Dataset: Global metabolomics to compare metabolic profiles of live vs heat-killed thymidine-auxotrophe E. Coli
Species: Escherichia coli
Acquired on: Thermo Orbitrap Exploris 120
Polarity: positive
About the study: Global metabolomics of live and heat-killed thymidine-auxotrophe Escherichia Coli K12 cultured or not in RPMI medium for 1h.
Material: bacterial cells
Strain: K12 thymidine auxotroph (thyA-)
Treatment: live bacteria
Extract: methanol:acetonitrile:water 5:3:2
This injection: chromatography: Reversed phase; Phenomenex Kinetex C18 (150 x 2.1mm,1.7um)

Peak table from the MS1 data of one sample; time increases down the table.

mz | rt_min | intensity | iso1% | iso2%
77.001 | 3.78 | 3.2e5 | - | -
191.001 | 3.78 | 3.2e5 | - | -
146.961 | 3.78 | 2.0e5 | - | -
168.999 | 3.78 | 1.9e5 | - | -
290.913 | 3.78 | 1.9e5 | - | -
108.525 | 3.78 | 1.8e5 | - | -
197.037 | 3.78 | 7.8e5 | - | -
90.005 | 3.78 | 7.1e5 | - | -
107.518 | 3.78 | 3.9e5 | - | -
261.465 | 3.78 | 3.1e5 | - | -
193.006 | 3.78 | 2.3e5 | - | -
373.218 | 3.78 | 2.1e5 | - | -
157.006 | 3.78 | 2.0e5 | - | -
166.983 | 3.78 | 1.7e5 | - | -
99.011 | 3.79 | 1.1e6 | - | -
155.991 | 3.79 | 9.5e5 | - | -
108.023 | 3.79 | 7.3e5 | - | -
302.256 | 3.79 | 4.5e5 | - | -
89.011 | 3.79 | 3.8e5 | - | -
119.515 | 3.79 | 3.7e5 | - | -
137.038 | 3.79 | 3.5e5 | - | -
156.011 | 3.79 | 3.0e5 | - | -
140.951 | 3.79 | 8.5e5 | - | -
200.000 | 3.79 | 5.3e5 | - | -
213.983 | 3.79 | 5.1e5 | - | -
125.530 | 3.79 | 4.7e5 | - | -
149.988 | 3.79 | 4.5e5 | - | -
137.987 | 3.79 | 3.1e5 | - | -
221.994 | 3.79 | 2.9e5 | - | -
295.871 | 3.79 | 2.7e5 | - | -
150.996 | 3.79 | 2.6e5 | - | -
87.510 | 3.79 | 1.4e5 | - | -
182.988 | 3.80 | 8.3e5 | - | -
114.964 | 3.80 | 6.3e5 | - | -
142.959 | 3.80 | 4.1e5 | - | -
142.967 | 3.80 | 2.7e5 | - | -
117.025 | 3.80 | 2.2e5 | - | -
161.494 | 3.80 | 1.7e5 | - | -
131.023 | 3.80 | 3.1e5 | - | -
119.025 | 3.80 | 2.5e5 | - | -
